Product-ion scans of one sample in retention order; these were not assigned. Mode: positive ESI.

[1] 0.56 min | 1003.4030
97.0275 11
143.0710 87
185.0805 27
203.0916 59
204.0936 9
221.1016 100
222.1024 9
383.1550 58
441.1968 24
603.2514 15

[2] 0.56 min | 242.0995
100.0713 100
111.0943 44
127.0530 50
143.9741 41
145.9786 42
150.0932 45
165.0943 55
196.0735 61
197.1270 59
206.1069 48

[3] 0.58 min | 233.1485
84.0474 54
100.0782 52
110.0976 27
126.0442 34
132.1074 66
169.0641 30
169.1362 34
187.1472 100
188.1201 28
233.1495 71

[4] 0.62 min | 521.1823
85.0296 8
148.0391 9
191.0569 11
301.0934 10
321.1011 23
330.1093 8
337.1036 21
411.1302 9
479.1177 9
521.1828 100

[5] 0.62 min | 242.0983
86.0944 59
153.0557 61
154.0480 67
178.0890 93
184.0906 67
195.1223 100
221.0673 91
223.1073 63
224.1255 72
225.1426 63

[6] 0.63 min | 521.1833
180.0476 9
204.0877 7
220.0612 9
312.0852 8
321.1021 20
330.1079 24
365.1398 7
395.1294 8
440.1460 8
521.1837 100

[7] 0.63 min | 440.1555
97.0263 12
111.0444 13
143.0718 17
203.0907 19
249.0822 23
305.0818 21
330.1080 32
337.0777 14
350.1288 18
440.1518 100

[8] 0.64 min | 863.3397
97.0267 9
143.0707 9
221.0987 10
259.0484 7
330.1043 11
421.0943 7
481.1852 13
643.2376 8
644.2476 9
863.3466 100

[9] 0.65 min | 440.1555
97.0288 16
127.0367 10
143.0719 14
185.0810 22
203.0894 23
220.0616 10
233.1485 11
330.1087 22
359.1314 15
440.1535 100

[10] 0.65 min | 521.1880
208.0689 9
217.0392 15
249.0836 19
292.0782 10
321.0988 14
330.1074 11
337.1016 19
338.1042 10
365.1333 12
521.1838 100

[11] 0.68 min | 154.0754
105.0302 8
109.0607 9
111.0102 7
111.0441 7
114.0437 65
130.0660 6
131.0526 11
134.0593 25
151.0298 8
154.0737 100

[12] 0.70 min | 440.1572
127.0378 21
185.0827 14
203.0886 16
220.0598 17
240.0759 22
291.0809 13
301.0904 11
330.1071 9
337.1158 10
440.1524 100

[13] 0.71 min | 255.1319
84.0828 7
148.1122 100
157.0845 13
158.0975 11
175.0890 7
175.1244 76
176.1247 19
219.1095 13
237.1235 37
238.1284 10

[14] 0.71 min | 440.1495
85.0273 12
189.0031 9
221.1001 14
225.0987 10
239.0052 9
277.0629 12
301.0887 14
330.1063 23
423.2214 8
440.1538 100

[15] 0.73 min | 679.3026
143.0692 11
185.0817 9
203.0904 13
279.1455 17
321.1111 7
337.1042 61
338.1083 8
365.1352 100
366.1418 13
521.1794 7

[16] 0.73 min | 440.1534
97.0305 10
161.0289 10
175.0307 9
199.0274 10
203.0912 11
224.0865 8
240.0750 10
314.2350 9
330.1119 9
440.1532 100

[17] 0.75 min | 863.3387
144.0720 9
145.0634 6
301.1336 7
303.1092 7
463.1798 10
481.1962 9
539.1678 10
643.2344 6
743.2818 7
863.3428 100

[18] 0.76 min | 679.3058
113.0607 16
143.0683 19
185.0799 21
203.0924 21
221.1102 9
279.1440 17
337.1075 60
338.1084 15
365.1361 100
366.1400 27

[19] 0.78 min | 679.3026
113.0601 6
143.0687 21
185.0774 7
203.0887 14
221.1032 7
279.1425 12
337.1056 32
338.1082 13
365.1363 100
366.1390 18

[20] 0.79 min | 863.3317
143.0646 5
185.0758 5
203.0897 7
247.1178 5
310.1624 5
481.1987 5
643.2303 6
644.2535 5
681.3646 5
863.3340 100

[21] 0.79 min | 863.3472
167.0712 3
221.1043 4
228.0782 4
300.0955 4
440.1385 6
521.1843 6
643.2478 5
803.3295 4
860.3320 5
863.3372 100

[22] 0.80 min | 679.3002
143.0692 25
185.0805 15
203.0932 22
221.1002 19
279.1451 27
337.1026 47
338.1093 8
365.1344 100
366.1400 21
521.1873 17

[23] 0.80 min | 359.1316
105.0317 12
123.1166 7
163.0754 100
164.0801 14
208.0857 6
211.0623 8
220.0619 6
221.0621 6
240.0602 6
359.1305 24

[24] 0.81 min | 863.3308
143.0723 15
411.1395 4
607.1890 4
643.2460 4
684.2848 4
687.0924 5
691.2575 4
845.3250 5
860.3325 7
863.3397 100

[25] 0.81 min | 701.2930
143.0719 100
145.0500 45
304.0919 49
346.1326 45
365.1370 45
431.0674 43
555.5745 49
566.1499 49
581.6505 48
589.0867 43

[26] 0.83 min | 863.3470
261.1034 4
440.1561 13
440.6541 5
441.1523 5
568.4468 5
803.2962 7
860.3223 7
860.8360 9
861.3250 6
863.3373 100

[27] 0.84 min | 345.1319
77.0382 6
105.0346 19
149.0613 6
163.0752 100
164.0809 15
259.1201 6
284.1130 6
289.1004 6
327.1197 5
345.1282 54

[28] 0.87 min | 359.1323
105.0341 20
140.0425 9
163.0742 100
164.0791 14
199.0582 16
258.0848 9
269.1040 7
269.9564 7
275.1120 7
359.1299 57

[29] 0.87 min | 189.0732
89.0583 16
118.0628 82
137.0550 16
143.0713 29
144.0788 26
146.0598 100
166.0698 17
171.0569 22
176.0561 19
189.0734 26

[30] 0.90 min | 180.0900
100.0349 10
109.0430 10
111.9707 19
118.0481 21
127.0532 16
140.9617 11
165.0612 12
169.0370 11
171.0839 100
180.0874 41

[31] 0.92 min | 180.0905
81.0327 7
83.0470 14
118.0474 7
125.0973 11
143.1068 15
144.0597 12
162.9338 7
171.0861 78
175.0225 11
180.0899 100

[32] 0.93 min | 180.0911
118.0471 10
125.0941 4
126.1036 4
144.0638 7
147.0303 7
153.0659 5
155.0383 6
160.0478 4
171.0855 100
180.0898 80

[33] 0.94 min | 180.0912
115.0094 4
125.0965 15
135.0571 3
143.1065 4
144.0602 4
156.0762 3
161.0984 3
171.0861 96
173.0499 5
180.0910 100

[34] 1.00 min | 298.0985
126.0446 6
136.0617 100
137.0639 16
149.0663 8
183.1000 40
205.0526 7
219.1022 7
241.1081 6
281.2289 9
298.0980 27

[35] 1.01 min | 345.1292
105.0337 30
106.0385 6
163.0757 70
164.0792 23
183.0990 100
184.1046 6
205.0922 5
259.1183 10
327.1117 8
345.1269 37

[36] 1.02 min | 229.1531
86.0324 6
86.0945 20
106.0412 7
115.0965 5
116.0697 80
117.0758 6
149.0594 23
181.9512 6
204.9657 8
229.1540 100

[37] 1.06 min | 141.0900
97.0643 100
98.0676 7
109.0403 9
116.0002 9
118.0477 16
125.0941 14
127.0509 24
131.9699 7
139.0574 7
141.0904 59

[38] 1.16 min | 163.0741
77.0408 10
105.0339 87
117.0581 8
130.9489 6
132.0264 15
135.8634 16
139.0538 12
144.0362 12
144.9991 8
163.0749 100

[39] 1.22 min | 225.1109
86.0635 11
145.0524 9
151.0745 17
155.1043 12
179.0328 10
187.0154 15
188.0870 10
197.1312 10
216.9748 12
225.1125 100

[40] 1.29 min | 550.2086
233.0782 14
321.1003 8
337.1072 100
338.1074 29
339.1099 7
348.1343 4
365.1528 5
377.1175 5
459.0501 6
527.0046 7

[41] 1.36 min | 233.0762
99.0436 36
105.0313 86
146.1072 41
159.1122 44
192.1048 73
197.1205 46
199.1060 68
208.0147 51
208.0837 37
209.0701 100

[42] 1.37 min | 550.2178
115.0214 13
233.0794 16
234.0858 20
293.8843 14
321.1041 14
337.1069 100
338.0800 20
338.1100 67
365.1356 34
550.2111 43

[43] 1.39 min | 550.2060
97.0278 5
233.0733 8
255.1266 5
262.0544 5
330.1179 6
337.1028 100
338.1095 25
350.1231 6
526.4863 5
550.2050 24

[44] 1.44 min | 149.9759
95.0525 10
97.0322 10
105.0333 100
110.8938 12
118.9353 11
122.0179 10
131.9852 10
132.0018 19
138.1757 10
149.9788 54

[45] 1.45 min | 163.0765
89.0647 10
105.0326 39
109.0684 6
110.9789 8
121.0170 6
134.9572 8
139.0523 15
140.0379 7
149.0431 7
163.0756 100

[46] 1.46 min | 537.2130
223.0894 3
224.0917 3
225.1070 13
226.1162 3
337.0526 4
337.1039 100
338.1112 14
359.1328 3
365.1326 3
440.1519 3

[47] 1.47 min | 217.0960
99.0426 19
105.0332 46
144.0805 58
155.1049 27
183.1026 100
197.0134 21
199.1010 19
201.1106 28
204.0598 22
217.0982 82

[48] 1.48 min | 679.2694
92.1304 4
117.0889 4
203.0920 5
243.1244 7
279.1472 23
337.1049 48
338.1051 9
365.1348 100
366.1362 22
367.1486 6

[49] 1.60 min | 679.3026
143.0688 18
185.0856 9
203.0925 8
243.1220 11
279.1423 19
337.1071 56
337.1865 13
338.1033 10
365.1341 100
366.1377 21

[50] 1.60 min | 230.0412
157.0722 11
165.0889 7
171.1079 9
179.0999 12
182.0440 8
197.0104 17
202.9618 8
219.0694 8
221.0285 7
230.0439 100

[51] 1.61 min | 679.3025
117.0936 10
143.0674 15
185.0801 17
201.1146 8
221.1003 11
279.1428 20
337.1052 46
338.1120 7
365.1365 100
366.1386 26

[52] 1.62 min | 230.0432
125.0602 8
141.9339 6
149.0604 7
179.0736 12
181.0612 7
186.9574 8
200.0566 8
208.0957 9
209.0686 12
230.0442 100

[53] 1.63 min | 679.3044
97.0288 14
143.0683 20
203.0902 11
243.1223 8
279.1453 26
337.1049 56
337.1839 8
338.1111 11
365.1352 100
366.1382 33

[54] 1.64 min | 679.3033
117.0926 8
143.0694 19
167.0730 6
185.0813 9
203.0900 7
243.1201 8
279.1430 12
337.1042 50
365.1363 100
366.1385 15

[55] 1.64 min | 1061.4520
97.0291 20
143.0690 100
185.0794 39
203.0909 39
221.1028 59
279.1509 25
280.1529 15
383.1525 31
441.1942 32
442.1967 24

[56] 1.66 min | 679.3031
143.0701 35
167.0720 8
185.0785 12
221.1053 7
243.1220 17
279.1407 24
337.1030 51
338.1105 12
365.1358 100
366.1404 25

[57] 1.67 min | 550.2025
233.0760 9
291.0806 10
321.1014 9
330.1134 9
337.1021 100
338.1074 48
339.1145 10
350.1290 14
369.1169 8
550.2050 35

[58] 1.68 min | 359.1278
105.0338 46
163.0751 100
164.0759 12
168.0507 8
169.0406 9
175.0875 10
181.0472 18
200.1278 15
265.0030 9
359.1313 78

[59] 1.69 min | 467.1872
139.0381 21
208.0454 14
224.0205 10
296.0414 11
337.1026 13
350.1274 20
354.2948 10
359.1356 19
362.0402 11
467.1880 100

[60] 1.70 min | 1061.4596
143.0692 100
185.0810 34
203.0903 64
221.1004 69
222.1024 16
243.1248 12
279.1410 48
383.1586 16
441.1955 59
499.2390 10

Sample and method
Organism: Homo sapiens
Mass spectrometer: maXis
Study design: Stool samples from people who do or do not consume fermented foods were analysed by untargeted LC-MS/MS to find metabolites linked to fermented food consumption. Samples come from a 4-week longitudinal cohort.
Preparation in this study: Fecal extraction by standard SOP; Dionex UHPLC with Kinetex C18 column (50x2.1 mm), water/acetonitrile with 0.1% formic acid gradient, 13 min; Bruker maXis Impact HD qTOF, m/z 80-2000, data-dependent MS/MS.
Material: feces
Title: Danone fermentation study
Tags: fecal, fermentation, fermented foods
